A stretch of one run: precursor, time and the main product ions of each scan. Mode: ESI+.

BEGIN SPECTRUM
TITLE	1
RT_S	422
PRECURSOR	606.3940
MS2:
606.394,1000
133.085,42
311.299,29
603.422,25
146.093,23
603.456,23
144.076,23
89.059,22
142.938,22
153.130,22
325.211,18
177.112,17
347.187,15
604.504,15
604.453,15
604.396,15
210.125,13
328.162,13
END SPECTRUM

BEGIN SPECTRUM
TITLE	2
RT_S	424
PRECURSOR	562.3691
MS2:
562.367,1000
560.134,78
559.131,51
559.404,37
528.511,32
516.518,21
559.478,20
529.532,17
97.100,17
133.086,16
546.532,15
377.218,14
89.061,14
109.100,13
282.284,12
310.316,12
519.258,11
135.122,11
121.102,10
210.160,10
339.252,10
337.235,10
145.100,9
END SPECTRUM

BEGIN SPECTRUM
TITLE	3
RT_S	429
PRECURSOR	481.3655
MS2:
479.341,1000
184.891,486
195.003,388
83.088,310
167.036,306
END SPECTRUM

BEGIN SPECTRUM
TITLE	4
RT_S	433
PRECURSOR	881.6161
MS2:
881.614,1000
519.271,213
878.522,126
878.597,115
878.782,87
381.294,87
878.276,84
845.747,81
339.222,80
520.268,76
879.582,76
357.277,75
102.068,73
89.060,66
467.210,64
142.940,63
133.088,58
842.225,56
845.657,55
878.031,55
845.248,53
521.278,51
428.158,50
245.225,47
321.212,44
END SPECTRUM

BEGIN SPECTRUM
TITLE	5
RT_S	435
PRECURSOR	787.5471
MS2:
787.548,1000
395.257,47
184.070,18
396.262,17
415.279,16
397.269,15
357.281,13
771.550,12
398.274,11
188.103,10
358.282,10
785.492,9
133.085,8
784.235,7
784.058,7
784.463,7
144.078,6
416.282,6
772.548,6
END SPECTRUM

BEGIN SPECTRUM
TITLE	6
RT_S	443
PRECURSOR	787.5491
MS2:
787.548,1000
413.268,126
184.073,108
785.867,72
785.501,60
124.079,41
133.085,39
177.110,39
784.239,36
89.061,35
144.078,35
784.443,34
359.208,32
185.076,31
617.478,29
516.191,28
729.337,28
393.224,27
183.114,27
486.264,27
754.438,27
166.090,26
780.296,26
502.255,26
524.498,26
785.656,26
757.629,25
758.042,24
END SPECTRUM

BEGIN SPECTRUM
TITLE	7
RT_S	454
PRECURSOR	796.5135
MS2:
796.514,1000
794.883,126
793.556,117
133.088,101
792.547,89
538.521,63
794.658,61
188.105,60
293.245,58
794.566,52
793.058,52
793.641,51
776.188,47
793.497,47
794.272,46
739.211,45
439.254,45
695.405,42
781.658,42
184.070,41
221.140,40
766.237,40
END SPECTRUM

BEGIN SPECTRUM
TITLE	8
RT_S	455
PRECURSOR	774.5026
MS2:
774.503,1000
770.672,92
133.085,90
771.678,86
772.473,80
89.059,73
179.000,56
771.614,48
772.660,48
279.233,45
772.521,45
166.089,43
742.440,38
196.992,38
771.562,38
135.118,36
652.368,33
659.411,31
722.445,30
772.241,28
307.259,27
716.209,27
731.200,26
END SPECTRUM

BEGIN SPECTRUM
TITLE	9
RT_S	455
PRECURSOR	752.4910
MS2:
752.489,1000
749.535,34
748.817,27
357.284,26
749.215,25
750.533,25
749.414,24
750.839,22
89.061,20
637.439,20
232.129,20
678.376,18
750.614,18
722.612,17
166.087,17
144.080,17
133.084,16
188.106,16
749.038,15
135.114,15
684.384,14
409.231,13
221.145,12
732.654,12
678.182,12
146.092,12
508.281,12
715.418,11
END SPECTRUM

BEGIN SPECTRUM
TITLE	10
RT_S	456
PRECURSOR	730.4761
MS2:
730.475,1000
184.073,168
177.111,24
133.085,23
686.432,21
414.306,20
727.610,18
185.078,17
727.547,15
695.986,14
339.267,13
714.006,12
728.483,12
676.706,12
687.446,11
673.494,11
599.338,11
727.500,10
340.273,10
648.390,10
125.001,10
149.131,10
621.739,10
696.193,10
595.439,9
705.010,9
166.087,9
415.295,9
END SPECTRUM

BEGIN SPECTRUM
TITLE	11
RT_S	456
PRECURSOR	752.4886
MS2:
752.489,1000
357.283,101
749.417,66
749.033,65
133.085,61
637.439,60
749.665,48
722.604,45
750.845,41
750.576,39
188.104,37
708.913,36
749.619,34
193.114,33
717.406,32
155.095,31
709.460,30
293.240,29
749.226,28
177.109,28
749.474,27
709.888,27
722.209,27
748.802,27
639.417,26
683.974,25
711.686,25
634.411,25
END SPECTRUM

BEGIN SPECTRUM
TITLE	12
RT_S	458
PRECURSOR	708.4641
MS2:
708.462,1000
144.076,32
705.195,27
133.088,23
705.396,23
706.637,20
705.001,19
705.606,18
177.112,17
705.448,16
695.993,15
706.494,14
184.073,14
705.496,14
89.058,12
166.090,11
705.564,11
188.100,11
704.789,11
333.200,10
706.581,9
696.204,9
695.792,9
95.086,9
551.324,8
123.118,8
87.046,8
END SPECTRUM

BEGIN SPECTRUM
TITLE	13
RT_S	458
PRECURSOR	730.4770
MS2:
730.477,1000
184.073,488
686.441,148
414.296,87
133.083,54
727.484,46
728.464,40
696.192,39
728.601,33
687.440,30
727.588,30
306.280,30
688.723,30
692.487,29
357.273,28
321.248,26
415.300,25
166.095,25
227.082,23
646.396,23
678.373,23
END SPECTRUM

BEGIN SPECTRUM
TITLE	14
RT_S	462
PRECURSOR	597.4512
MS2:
597.451,1000
595.436,772
316.203,378
318.219,203
317.207,89
319.223,59
273.146,57
205.122,48
189.125,44
261.148,43
166.097,40
219.137,38
594.420,37
279.233,35
310.311,35
579.554,33
95.086,33
311.317,31
581.458,31
559.470,31
577.485,30
259.135,28
259.206,27
147.118,27
191.105,27
248.138,26
247.132,24
203.139,24
END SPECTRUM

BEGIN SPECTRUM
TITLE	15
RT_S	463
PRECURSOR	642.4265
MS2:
642.426,1000
639.534,69
639.460,63
640.539,43
305.035,30
640.461,27
359.220,26
361.231,12
89.060,11
177.114,8
360.216,8
640.345,8
133.087,7
144.077,7
137.010,7
283.265,6
188.105,6
330.257,6
613.342,5
363.244,5
147.120,5
210.120,5
END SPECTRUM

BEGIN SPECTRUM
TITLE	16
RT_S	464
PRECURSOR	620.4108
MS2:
540.005,1000
620.410,548
477.990,366
558.016,353
617.475,275
393.971,242
475.993,229
455.987,203
413.978,160
415.972,150
618.479,141
541.008,132
331.953,99
339.251,86
351.961,86
289.943,76
337.234,65
457.984,64
353.957,53
559.019,50
395.965,48
291.939,44
290.927,44
269.936,43
333.950,42
373.965,37
311.948,37
329.958,36
END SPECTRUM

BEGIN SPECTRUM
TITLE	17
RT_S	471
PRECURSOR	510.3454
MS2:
510.344,1000
133.087,48
142.937,43
187.038,38
469.326,36
313.276,35
223.094,28
256.269,22
470.339,22
257.270,22
283.260,21
371.170,21
303.142,20
147.117,19
END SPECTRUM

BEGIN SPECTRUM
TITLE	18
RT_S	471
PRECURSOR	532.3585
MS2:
532.358,1000
282.282,184
529.292,109
142.936,89
299.305,76
109.103,70
105.070,56
530.482,55
END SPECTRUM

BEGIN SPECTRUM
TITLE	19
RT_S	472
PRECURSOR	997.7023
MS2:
997.701,1000
89.061,80
337.102,72
995.663,44
619.440,42
133.082,39
341.171,39
END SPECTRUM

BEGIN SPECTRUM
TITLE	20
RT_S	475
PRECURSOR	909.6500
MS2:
909.646,1000
907.651,47
906.662,37
247.167,35
695.997,28
685.437,27
812.230,26
597.456,25
END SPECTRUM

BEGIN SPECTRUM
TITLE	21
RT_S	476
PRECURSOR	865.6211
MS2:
865.623,1000
520.510,167
292.301,112
538.519,83
521.514,72
539.524,66
862.545,58
863.643,45
863.728,40
270.277,38
862.657,38
277.218,34
740.408,34
286.068,32
862.702,32
END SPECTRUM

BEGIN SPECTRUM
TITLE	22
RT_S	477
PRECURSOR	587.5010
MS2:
587.500,1000
334.240,283
348.257,281
366.266,234
558.015,214
124.006,198
352.251,181
585.454,103
572.471,96
166.090,90
310.313,62
213.165,51
305.245,49
559.019,43
266.280,43
245.227,41
253.156,39
585.385,38
89.060,34
97.102,33
422.144,33
END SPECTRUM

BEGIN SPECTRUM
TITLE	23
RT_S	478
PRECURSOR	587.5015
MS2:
587.501,1000
348.259,269
334.243,233
366.265,229
558.021,204
352.252,182
585.440,89
124.004,81
305.248,66
266.285,64
335.246,61
393.962,53
144.077,47
572.470,46
163.153,43
256.267,42
235.788,37
489.377,37
135.120,35
109.102,34
367.270,33
528.283,33
475.989,31
END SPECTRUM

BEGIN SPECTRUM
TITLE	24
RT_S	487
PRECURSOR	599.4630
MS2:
597.448,1000
599.461,653
95.086,60
245.226,56
179.000,52
109.101,45
318.220,44
596.477,44
247.135,42
560.484,42
319.223,42
596.586,40
583.467,40
139.113,39
171.106,39
596.448,39
123.114,36
279.234,34
184.891,33
175.148,33
561.495,32
210.992,32
161.133,31
558.009,31
153.089,30
597.325,30
END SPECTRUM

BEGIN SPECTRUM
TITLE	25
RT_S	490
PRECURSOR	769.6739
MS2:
769.673,1000
179.001,329
164.983,186
213.008,150
599.462,132
210.990,131
229.001,127
194.995,127
197.012,126
435.281,119
230.001,79
214.986,78
249.078,77
267.090,74
600.461,71
598.448,68
766.811,67
281.104,66
357.281,66
767.579,65
358.274,59
766.581,59
601.475,56
634.444,56
766.630,56
263.095,55
655.049,54
180.982,54
END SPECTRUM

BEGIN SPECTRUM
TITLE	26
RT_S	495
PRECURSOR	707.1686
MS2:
707.168,1000
357.068,60
355.264,47
355.069,46
356.073,44
309.256,41
361.026,31
223.062,30
337.251,26
704.799,22
358.070,21
373.098,21
281.053,21
149.132,21
705.581,20
360.035,20
299.066,19
343.017,18
225.047,18
431.081,18
283.047,16
357.281,16
301.059,15
359.032,14
287.011,13
341.016,13
356.266,13
149.045,13
END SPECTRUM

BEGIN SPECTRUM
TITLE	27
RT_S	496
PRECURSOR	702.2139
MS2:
355.070,1000
223.065,481
359.027,429
356.070,420
429.088,337
341.018,324
299.061,310
371.102,308
281.053,306
357.072,278
285.010,245
267.000,188
225.044,170
342.018,135
297.081,133
373.091,125
207.031,104
430.091,98
300.061,97
431.087,93
286.010,90
372.101,78
73.045,75
445.118,75
360.027,74
699.597,72
224.065,70
167.056,68
END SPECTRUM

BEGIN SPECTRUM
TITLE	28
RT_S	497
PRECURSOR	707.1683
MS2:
707.167,1000
309.259,156
337.257,114
705.537,85
705.588,82
355.261,76
357.070,67
704.554,58
245.155,52
355.070,52
356.072,50
357.279,49
283.050,47
704.993,43
704.798,41
705.202,41
430.294,40
223.063,38
227.144,36
299.066,34
225.060,33
149.131,32
215.177,32
356.265,31
431.083,30
161.131,29
310.263,28
358.068,28
END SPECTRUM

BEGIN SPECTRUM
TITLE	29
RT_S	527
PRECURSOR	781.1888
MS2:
781.186,1000
355.071,148
357.069,111
356.069,86
223.062,73
779.417,69
358.068,51
301.059,45
281.052,43
430.091,42
360.028,42
283.051,37
371.100,37
361.028,37
299.063,35
359.026,35
343.014,33
149.045,30
300.064,30
285.011,29
342.018,29
779.580,28
431.084,27
282.054,26
373.100,25
372.099,25
225.046,24
224.064,24
END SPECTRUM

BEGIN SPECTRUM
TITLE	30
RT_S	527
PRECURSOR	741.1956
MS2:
299.062,1000
281.052,585
738.560,479
359.031,425
415.040,362
147.065,314
341.017,306
149.045,288
221.084,252
737.554,249
300.063,217
739.573,209
355.069,192
239.095,181
167.058,131
225.043,122
301.058,122
738.615,119
283.051,105
360.029,102
282.055,98
266.996,98
416.045,94
430.088,94
342.016,84
503.104,81
326.966,80
207.029,74
END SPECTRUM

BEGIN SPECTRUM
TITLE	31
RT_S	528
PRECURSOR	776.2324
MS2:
355.069,1000
356.070,541
371.101,483
223.064,465
281.051,383
359.033,355
299.063,342
341.019,323
357.069,280
267.000,252
429.090,219
285.009,202
372.103,184
430.090,182
445.118,142
300.065,134
373.100,131
207.033,122
297.083,118
773.595,103
267.999,102
149.045,101
360.034,96
774.606,94
772.689,91
774.527,81
167.056,80
282.060,79
END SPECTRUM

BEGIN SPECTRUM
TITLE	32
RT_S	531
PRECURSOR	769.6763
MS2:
769.677,1000
179.002,257
194.997,176
197.013,122
210.994,120
229.003,112
198.992,106
435.277,104
180.980,86
213.009,75
164.987,56
598.448,52
214.983,46
281.105,45
449.294,45
767.632,43
267.088,42
196.979,41
180.002,38
599.451,35
249.084,35
321.239,33
436.281,33
417.268,29
283.084,29
167.069,28
431.286,27
767.534,27
END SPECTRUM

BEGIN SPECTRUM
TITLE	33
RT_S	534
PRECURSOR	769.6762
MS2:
769.674,1000
179.002,323
194.996,178
197.012,143
213.006,122
229.003,113
164.984,98
196.975,90
435.278,66
249.079,64
214.990,64
180.002,61
180.983,61
210.991,61
267.089,59
281.108,53
449.295,51
263.092,50
417.265,48
601.509,44
436.285,44
767.616,42
195.998,42
198.993,41
167.072,37
181.084,34
168.072,29
165.982,29
END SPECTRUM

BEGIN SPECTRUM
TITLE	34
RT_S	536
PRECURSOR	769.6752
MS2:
769.675,1000
179.001,365
213.008,218
194.996,206
197.013,189
180.982,114
198.993,82
164.987,77
229.001,75
210.993,69
435.280,59
180.002,56
214.989,49
436.283,49
767.602,44
281.109,42
249.083,42
267.091,41
167.070,40
196.976,39
214.006,37
449.292,37
431.284,37
230.001,36
437.278,31
263.097,31
211.991,26
601.517,26
END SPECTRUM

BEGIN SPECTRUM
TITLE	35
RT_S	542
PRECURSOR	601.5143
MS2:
264.270,1000
601.515,989
236.239,375
179.001,355
121.067,229
194.997,209
282.282,196
213.006,189
197.014,170
265.275,169
180.982,131
164.986,114
138.091,105
237.245,91
254.249,90
252.269,78
210.992,73
249.079,73
319.259,73
196.976,71
198.992,70
281.106,67
267.091,66
224.237,63
122.067,61
320.266,59
599.470,50
250.254,49
END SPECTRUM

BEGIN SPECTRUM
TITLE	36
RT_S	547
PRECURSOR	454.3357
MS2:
187.037,1000
188.041,101
205.048,37
411.362,33
END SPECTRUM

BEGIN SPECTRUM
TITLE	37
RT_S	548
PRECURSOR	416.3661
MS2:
151.076,1000
416.366,260
150.068,229
191.107,207
152.081,175
177.091,55
123.081,43
192.111,33
END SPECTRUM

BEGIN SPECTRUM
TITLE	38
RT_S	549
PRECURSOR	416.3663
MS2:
151.076,1000
416.365,181
150.068,168
191.107,151
152.081,150
177.092,45
123.081,41
END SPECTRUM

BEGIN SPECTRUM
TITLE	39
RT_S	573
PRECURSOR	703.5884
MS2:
703.589,1000
393.300,314
615.533,182
645.376,76
165.094,73
394.305,71
616.542,67
646.376,36
191.180,22
305.243,22
333.278,22
617.548,21
149.134,20
137.135,19
701.603,18
700.629,17
161.135,14
99.044,13
223.070,13
287.207,13
109.102,12
647.381,12
150.138,12
177.165,12
701.404,12
END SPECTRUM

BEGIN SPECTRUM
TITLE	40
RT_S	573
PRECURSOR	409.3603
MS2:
409.360,1000
187.124,305
173.109,79
394.335,51
188.127,45
199.126,25
213.139,25
174.113,21
186.116,19
172.101,14
160.101,13
200.130,13
395.341,12
109.066,11
185.109,10
135.118,9
END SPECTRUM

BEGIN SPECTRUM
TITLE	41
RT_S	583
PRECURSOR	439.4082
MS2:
439.408,1000
109.103,38
437.398,25
437.244,24
209.082,17
107.088,16
169.105,15
121.103,14
255.080,14
175.154,13
191.183,13
159.118,13
END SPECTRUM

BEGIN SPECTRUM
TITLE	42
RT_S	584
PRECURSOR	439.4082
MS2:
439.408,1000
437.239,40
95.085,22
175.150,21
149.132,18
162.129,16
437.396,16
123.079,15
105.070,12
END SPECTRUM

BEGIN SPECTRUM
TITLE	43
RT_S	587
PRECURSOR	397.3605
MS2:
397.361,1000
187.124,471
382.336,64
188.128,43
173.111,42
383.340,26
199.074,20
395.344,16
186.118,15
214.144,14
END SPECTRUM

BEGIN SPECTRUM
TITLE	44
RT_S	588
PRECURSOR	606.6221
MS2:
266.286,1000
340.360,271
588.610,224
267.287,177
589.612,129
284.296,95
268.297,87
606.620,73
341.362,61
604.498,44
590.611,39
109.101,36
603.503,31
END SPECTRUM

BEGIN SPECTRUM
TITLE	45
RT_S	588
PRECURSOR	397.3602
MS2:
397.361,1000
187.124,472
173.108,76
188.127,58
382.337,51
213.141,38
186.115,32
199.124,28
174.115,25
200.135,22
END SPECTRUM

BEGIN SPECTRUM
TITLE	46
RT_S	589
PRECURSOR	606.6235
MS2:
266.286,1000
340.360,262
588.611,257
267.289,254
284.297,146
606.620,98
589.615,98
268.301,75
341.362,73
285.304,39
83.086,34
135.118,33
END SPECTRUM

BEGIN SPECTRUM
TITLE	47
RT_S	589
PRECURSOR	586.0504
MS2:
558.019,1000
586.048,461
393.976,92
559.022,79
475.999,75
567.532,48
584.477,47
215.181,46
584.541,46
413.985,45
97.101,39
455.993,38
177.166,37
391.974,37
568.521,37
134.108,36
371.968,35
248.981,34
280.267,34
END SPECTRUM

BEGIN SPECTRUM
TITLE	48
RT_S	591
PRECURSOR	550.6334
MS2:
550.631,1000
264.271,230
282.279,75
494.006,59
265.272,46
548.055,40
534.532,36
252.268,32
123.118,32
548.609,31
283.280,28
95.087,27
298.350,26
126.131,26
135.124,23
548.523,22
145.100,21
278.290,21
217.159,20
312.308,20
177.092,20
END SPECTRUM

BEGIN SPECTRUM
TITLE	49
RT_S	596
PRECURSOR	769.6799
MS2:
769.680,1000
194.999,429
179.003,349
197.011,193
164.986,167
213.009,161
229.001,145
210.992,111
180.982,99
435.280,92
195.998,76
436.285,65
267.092,64
165.987,59
265.073,59
167.073,58
180.007,56
249.086,54
431.286,50
182.975,45
767.639,45
230.004,40
281.107,39
417.267,36
167.983,33
263.242,33
199.007,32
END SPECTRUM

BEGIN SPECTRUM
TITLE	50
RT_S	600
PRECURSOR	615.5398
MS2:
615.540,1000
333.281,102
357.283,42
334.283,29
305.247,28
613.561,24
613.347,21
263.204,18
613.671,14
613.480,12
358.290,12
144.081,11
247.171,10
215.182,10
264.273,10
540.011,10
163.150,10
275.199,9
203.182,9
149.134,9
175.154,9
136.113,8
157.084,8
331.959,8
278.293,8
211.152,8
252.098,7
END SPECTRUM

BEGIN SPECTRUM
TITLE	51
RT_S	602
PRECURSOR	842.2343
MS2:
226.954,1000
842.234,704
362.930,413
430.917,307
158.965,155
498.906,88
809.218,88
294.940,83
808.966,81
809.466,79
828.278,71
828.077,55
90.978,54
431.918,53
227.960,49
787.955,49
809.716,45
831.232,41
166.092,39
133.087,39
363.930,37
828.479,37
802.060,36
566.894,36
840.683,35
776.447,31
801.859,31
END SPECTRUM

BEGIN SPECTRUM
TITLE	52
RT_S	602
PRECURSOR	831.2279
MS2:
831.226,1000
226.952,315
828.475,261
828.071,192
828.680,140
798.461,138
828.281,135
798.210,130
820.223,112
801.855,109
801.659,109
827.869,94
798.712,88
802.064,87
819.474,85
793.059,83
158.966,80
819.966,78
797.962,74
775.240,66
352.903,60
420.887,55
776.450,54
819.678,53
166.093,48
801.453,48
144.078,47
819.270,47
END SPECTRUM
